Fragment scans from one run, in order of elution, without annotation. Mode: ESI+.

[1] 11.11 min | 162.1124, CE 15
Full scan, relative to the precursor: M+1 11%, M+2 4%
(103.039,849);(103.095,472);(103.959,495);(105.034,472);(147.033,613);(162.110,999);(162.114,406)

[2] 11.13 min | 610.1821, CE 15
(221.078,175);(221.085,558);(266.998,999);(267.996,278);(281.050,570);(326.962,316);(355.069,587);(356.069,246)
(400.980,244);(401.986,207)

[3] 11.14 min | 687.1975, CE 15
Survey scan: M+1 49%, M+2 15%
(207.033,992);(222.085,410);(223.079,490);(281.056,334);(326.983,559);(341.019,851);(342.021,663);(343.013,999)
(430.091,862);(431.078,507)

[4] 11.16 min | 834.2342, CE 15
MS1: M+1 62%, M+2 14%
(221.083,383);(222.086,331);(266.999,447);(281.049,642);(283.048,321);(341.017,265);(355.068,999);(356.073,453)
(357.067,557);(834.240,250)

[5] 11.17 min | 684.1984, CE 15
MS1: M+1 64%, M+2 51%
(147.066,314);(207.031,467);(221.083,354);(266.998,406);(281.051,353);(341.017,999);(342.018,421);(355.069,517)
(400.979,191);(429.088,623)

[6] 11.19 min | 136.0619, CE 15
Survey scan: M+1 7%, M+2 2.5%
(120.080,620);(123.092,999)

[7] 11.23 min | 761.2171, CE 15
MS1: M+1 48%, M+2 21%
(147.066,695);(207.031,244);(221.085,359);(281.050,999);(282.051,750);(283.048,731);(341.017,412);(343.008,262)
(505.101,265);(761.217,524)

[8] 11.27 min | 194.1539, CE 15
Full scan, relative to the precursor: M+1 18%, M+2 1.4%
(107.047,126);(109.088,164);(115.056,145);(134.994,120);(135.045,185);(138.952,458);(144.079,124);(156.963,999)
(164.116,120);(184.025,145)

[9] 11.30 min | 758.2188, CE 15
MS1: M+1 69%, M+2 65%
(147.065,276);(207.032,157);(221.084,245);(281.051,999);(282.050,359);(283.048,154);(326.965,188);(341.015,432)
(355.070,176);(503.108,194)

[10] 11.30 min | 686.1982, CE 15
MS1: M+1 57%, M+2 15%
(207.033,698);(221.082,511);(267.000,517);(267.998,456);(341.017,999);(342.017,642);(343.017,702);(429.087,636)
(431.086,625);(686.197,531)

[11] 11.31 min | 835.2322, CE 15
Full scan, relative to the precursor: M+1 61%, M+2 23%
(221.082,566);(223.080,300);(268.993,296);(281.052,692);(282.051,441);(283.049,383);(355.069,933);(356.065,453)
(356.073,398);(357.068,999)

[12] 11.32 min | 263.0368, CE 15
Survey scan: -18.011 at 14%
(105.070,697);(124.112,678);(150.855,660);(152.131,773);(190.098,584);(193.063,716);(205.170,641);(219.170,641)
(232.136,697);(246.085,999)

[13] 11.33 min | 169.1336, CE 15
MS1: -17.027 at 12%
(109.078,999);(110.061,410);(110.094,384);(122.959,359);(154.031,717);(156.966,789);(162.024,589)

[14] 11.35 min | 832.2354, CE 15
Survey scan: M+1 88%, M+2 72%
(207.033,211);(221.085,467);(266.999,215);(281.051,599);(282.051,149);(326.965,134);(341.018,214);(355.069,999)
(356.070,285);(357.066,169)

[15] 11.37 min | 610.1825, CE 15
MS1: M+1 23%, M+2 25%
(147.068,226);(221.085,591);(250.969,125);(267.000,424);(281.053,637);(282.049,189);(355.070,999);(356.071,244)
(357.068,123);(400.983,305)

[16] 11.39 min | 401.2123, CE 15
(105.068,650);(125.060,634);(209.100,665);(219.172,745);(262.141,793);(283.265,999);(286.148,896);(305.170,745)
(348.046,919);(386.922,619)

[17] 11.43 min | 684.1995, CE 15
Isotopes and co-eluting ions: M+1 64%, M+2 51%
(207.032,433);(221.081,224);(221.086,177);(267.000,331);(281.050,381);(341.016,999);(342.018,270);(355.070,344)
(429.085,430);(430.090,246)

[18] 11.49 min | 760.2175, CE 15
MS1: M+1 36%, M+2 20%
(207.033,171);(221.084,259);(281.050,999);(282.052,399);(283.048,306);(341.017,438);(342.015,160);(355.069,145)
(416.032,155);(504.105,161)

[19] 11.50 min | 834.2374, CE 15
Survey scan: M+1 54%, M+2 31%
(147.067,334);(207.032,292);(221.085,880);(281.051,434);(282.053,254);(283.047,283);(341.016,289);(355.068,999)
(356.067,731);(357.067,670)

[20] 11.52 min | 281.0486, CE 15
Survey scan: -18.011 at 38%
(110.056,230);(120.081,211);(164.954,244);(198.920,497);(200.913,267);(203.145,206);(216.925,469);(216.930,314)
(245.113,197);(248.987,999)

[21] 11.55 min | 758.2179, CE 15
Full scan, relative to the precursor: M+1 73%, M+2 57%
(147.066,269);(221.085,323);(281.051,999);(282.051,185);(283.048,156);(326.964,144);(341.016,380);(342.018,146)
(355.069,169);(503.107,142)

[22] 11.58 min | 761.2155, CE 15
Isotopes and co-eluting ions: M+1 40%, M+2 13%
(147.066,505);(221.082,343);(281.049,883);(282.050,999);(283.050,892);(341.017,613);(342.017,739);(343.016,368)
(356.069,363);(416.034,478)

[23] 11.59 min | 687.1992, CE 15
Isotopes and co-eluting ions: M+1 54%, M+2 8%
(147.066,822);(207.032,410);(267.998,239);(341.013,356);(342.012,231);(343.016,999);(357.067,740);(359.085,230)
(430.087,433);(431.086,762)

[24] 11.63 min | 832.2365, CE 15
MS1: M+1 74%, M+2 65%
(147.066,215);(207.032,155);(221.084,422);(266.998,259);(281.051,698);(326.966,164);(342.018,130);(355.068,999)
(356.074,130);(832.239,191)

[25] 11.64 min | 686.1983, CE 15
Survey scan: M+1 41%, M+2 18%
(207.031,610);(221.086,391);(281.048,445);(341.014,770);(341.021,494);(342.019,899);(343.014,999);(356.069,415)
(357.069,387);(431.086,677)

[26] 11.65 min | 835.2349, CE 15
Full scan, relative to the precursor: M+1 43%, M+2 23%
(221.082,349);(223.082,267);(267.000,275);(281.049,532);(282.050,232);(283.045,494);(355.070,999);(356.072,614)
(357.063,228);(357.070,396)

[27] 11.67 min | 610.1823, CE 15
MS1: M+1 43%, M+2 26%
(147.065,162);(149.049,161);(221.085,568);(266.996,395);(267.005,265);(268.001,335);(281.051,449);(355.071,999)
(356.068,208);(400.985,333)

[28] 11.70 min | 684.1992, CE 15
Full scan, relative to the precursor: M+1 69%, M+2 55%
(147.065,207);(207.033,285);(221.084,452);(266.998,273);(281.050,235);(341.017,999);(342.017,282);(343.017,151)
(355.070,200);(429.085,441)

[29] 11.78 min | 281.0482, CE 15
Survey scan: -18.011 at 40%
(108.083,102);(143.046,134);(180.909,141);(198.916,999);(198.921,245);(222.958,115);(248.987,184);(250.967,168)
(265.019,150);(268.005,180)

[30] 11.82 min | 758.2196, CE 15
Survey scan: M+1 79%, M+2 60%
(207.032,311);(221.085,254);(266.999,136);(281.050,999);(282.051,226);(283.048,170);(326.965,134);(341.018,441)
(342.018,138);(429.087,187)

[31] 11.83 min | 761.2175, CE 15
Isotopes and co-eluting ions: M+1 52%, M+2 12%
(147.065,299);(221.083,415);(223.082,357);(281.051,999);(282.044,252);(282.053,484);(283.048,730);(341.018,500)
(343.017,525);(417.030,267)

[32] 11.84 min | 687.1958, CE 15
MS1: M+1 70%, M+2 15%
(207.030,348);(208.034,505);(221.085,621);(281.049,662);(283.050,365);(341.019,999);(342.019,805);(343.016,963)
(356.070,459);(431.095,439)

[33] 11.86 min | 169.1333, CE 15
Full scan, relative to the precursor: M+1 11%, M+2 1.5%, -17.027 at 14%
(106.065,655);(106.960,517);(111.055,721);(111.094,999);(122.955,517);(124.955,999);(124.995,551);(138.953,792)
(141.031,964);(166.034,757)

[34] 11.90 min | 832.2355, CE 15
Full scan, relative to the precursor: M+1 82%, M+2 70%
(207.033,212);(221.083,416);(267.000,280);(281.050,667);(341.014,267);(355.068,999);(356.073,288);(357.064,155)
(415.035,170);(832.238,153)

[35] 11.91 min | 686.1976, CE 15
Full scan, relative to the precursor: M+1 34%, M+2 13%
(147.066,417);(207.031,311);(221.084,715);(341.016,737);(342.012,286);(342.019,507);(343.015,999);(429.086,418)
(430.095,276);(459.127,309)

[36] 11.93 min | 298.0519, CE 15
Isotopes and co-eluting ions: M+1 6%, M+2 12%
(105.004,515);(131.047,346);(198.917,922);(205.014,282);(242.199,353);(248.988,999);(265.017,289);(281.050,870)
(282.051,381);(285.027,324)

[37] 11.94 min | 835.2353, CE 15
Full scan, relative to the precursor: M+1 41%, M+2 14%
(221.083,455);(281.049,420);(282.052,534);(283.046,447);(343.011,300);(355.068,999);(356.066,574);(357.068,953)
(358.066,203);(835.236,230)

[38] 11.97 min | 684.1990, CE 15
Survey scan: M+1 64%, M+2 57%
(207.032,346);(221.084,451);(267.000,296);(281.050,320);(324.986,174);(341.018,999);(342.017,344);(343.015,253)
(355.069,262);(429.085,385)

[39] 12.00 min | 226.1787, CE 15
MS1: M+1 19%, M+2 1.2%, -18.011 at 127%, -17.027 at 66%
(122.959,574);(123.010,999);(125.156,723);(135.078,592);(137.082,617);(149.098,701);(167.123,595);(195.077,701)
(210.067,808);(210.101,595)

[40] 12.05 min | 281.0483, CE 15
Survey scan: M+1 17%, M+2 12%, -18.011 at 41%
(138.135,206);(182.921,148);(198.919,999);(200.914,143);(208.172,133);(208.970,136);(228.106,178);(248.988,220)
(250.969,191);(263.225,140)

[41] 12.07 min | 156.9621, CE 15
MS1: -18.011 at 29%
(110.072,999);(111.073,420);(129.044,150);(129.070,190);(156.960,300)

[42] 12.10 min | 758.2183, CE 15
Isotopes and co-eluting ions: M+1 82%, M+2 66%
(147.065,251);(221.085,348);(266.997,188);(281.051,999);(282.053,314);(326.966,172);(341.017,419);(342.016,177)
(355.068,194);(429.085,156)

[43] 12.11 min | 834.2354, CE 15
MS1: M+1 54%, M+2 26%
(221.086,299);(266.996,268);(281.047,403);(281.054,324);(283.051,272);(341.016,280);(355.064,317);(355.070,999)
(356.069,710);(357.069,269)

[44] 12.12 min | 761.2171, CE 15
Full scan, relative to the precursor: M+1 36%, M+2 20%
(149.066,265);(221.084,362);(281.051,999);(282.052,594);(283.051,596);(342.015,311);(356.068,199);(357.062,207)
(417.036,246);(431.091,172)

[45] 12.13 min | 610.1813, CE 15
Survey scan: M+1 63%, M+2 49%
(221.081,280);(266.998,358);(268.003,167);(268.995,156);(281.050,281);(282.049,113);(355.068,999);(356.072,220)
(357.071,110);(438.671,109)

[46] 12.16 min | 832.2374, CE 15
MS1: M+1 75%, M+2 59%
(207.033,145);(221.084,470);(266.998,346);(281.051,768);(282.052,201);(341.013,132);(355.069,999);(356.070,270)
(357.062,168);(832.241,153)

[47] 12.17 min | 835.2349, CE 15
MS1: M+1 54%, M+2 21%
(221.081,434);(222.086,482);(281.050,914);(282.049,532);(343.015,438);(355.059,501);(355.068,999);(356.073,967)
(357.067,593);(358.068,567)

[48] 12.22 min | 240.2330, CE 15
(109.068,293);(127.062,245);(138.950,339);(146.062,311);(147.904,257);(157.052,458);(160.087,358);(180.883,247)
(225.038,247);(240.231,999)

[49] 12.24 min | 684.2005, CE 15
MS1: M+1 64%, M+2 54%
(147.066,168);(207.032,415);(221.085,369);(281.050,236);(341.016,999);(342.017,387);(355.070,248);(429.081,202)
(429.089,483);(430.088,165)

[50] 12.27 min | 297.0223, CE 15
(158.152,423);(171.082,423);(192.069,348);(198.918,565);(205.020,543);(238.102,445);(248.986,999);(252.189,489)
(267.036,358);(281.051,869)

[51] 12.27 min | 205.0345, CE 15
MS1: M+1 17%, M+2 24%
(148.074,107);(154.979,107);(162.087,127);(162.092,218);(162.987,162);(176.105,235);(178.124,417);(179.109,107)
(192.139,773);(193.146,999)

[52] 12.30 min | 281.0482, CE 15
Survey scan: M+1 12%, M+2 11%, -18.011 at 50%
(115.057,201);(126.853,163);(171.223,166);(180.908,189);(198.917,999);(200.905,170);(221.210,168);(248.989,279)
(250.967,371);(273.040,201)

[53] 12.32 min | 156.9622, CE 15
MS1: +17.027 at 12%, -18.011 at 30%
(110.072,820);(133.074,268);(138.956,999);(144.081,482)

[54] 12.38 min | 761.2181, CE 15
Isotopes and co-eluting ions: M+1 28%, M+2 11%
(147.065,466);(207.033,787);(281.051,955);(282.050,703);(283.050,999);(341.015,504);(342.017,819);(343.017,639)
(431.084,420);(506.107,650)

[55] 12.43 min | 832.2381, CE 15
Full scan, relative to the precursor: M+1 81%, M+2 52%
(147.067,189);(207.031,166);(221.085,408);(266.999,249);(281.051,637);(341.017,310);(355.069,999);(356.071,320)
(429.088,112);(832.235,140)

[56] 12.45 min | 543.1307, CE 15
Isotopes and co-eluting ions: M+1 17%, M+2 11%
(269.098,258);(297.704,155);(301.085,301);(405.452,232);(451.546,168);(459.743,194);(522.236,219);(522.409,232)
(529.374,185);(543.131,999)

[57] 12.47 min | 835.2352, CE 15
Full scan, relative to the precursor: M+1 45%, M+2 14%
(221.085,689);(266.997,682);(281.053,483);(282.050,333);(283.047,630);(355.067,999);(356.072,546);(357.069,997)
(358.072,412);(835.228,341)

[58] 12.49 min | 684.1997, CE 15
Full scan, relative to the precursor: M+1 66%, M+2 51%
(147.066,219);(207.034,469);(221.085,409);(281.050,247);(341.017,999);(342.018,327);(355.068,548);(400.984,218)
(429.087,596);(430.086,253)

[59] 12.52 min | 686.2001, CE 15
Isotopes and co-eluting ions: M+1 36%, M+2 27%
(147.066,645);(207.033,626);(341.012,597);(341.021,801);(342.016,999);(343.014,465);(343.023,415);(356.069,411)
(430.092,787);(431.087,787)

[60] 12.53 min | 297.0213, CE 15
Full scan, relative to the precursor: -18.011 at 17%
(121.078,489);(192.985,583);(196.132,999);(222.939,500);(252.195,958);(253.956,448);(259.281,552);(267.034,777)
(278.907,552);(281.056,759)

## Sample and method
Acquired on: Waters SYNAPT G2-S
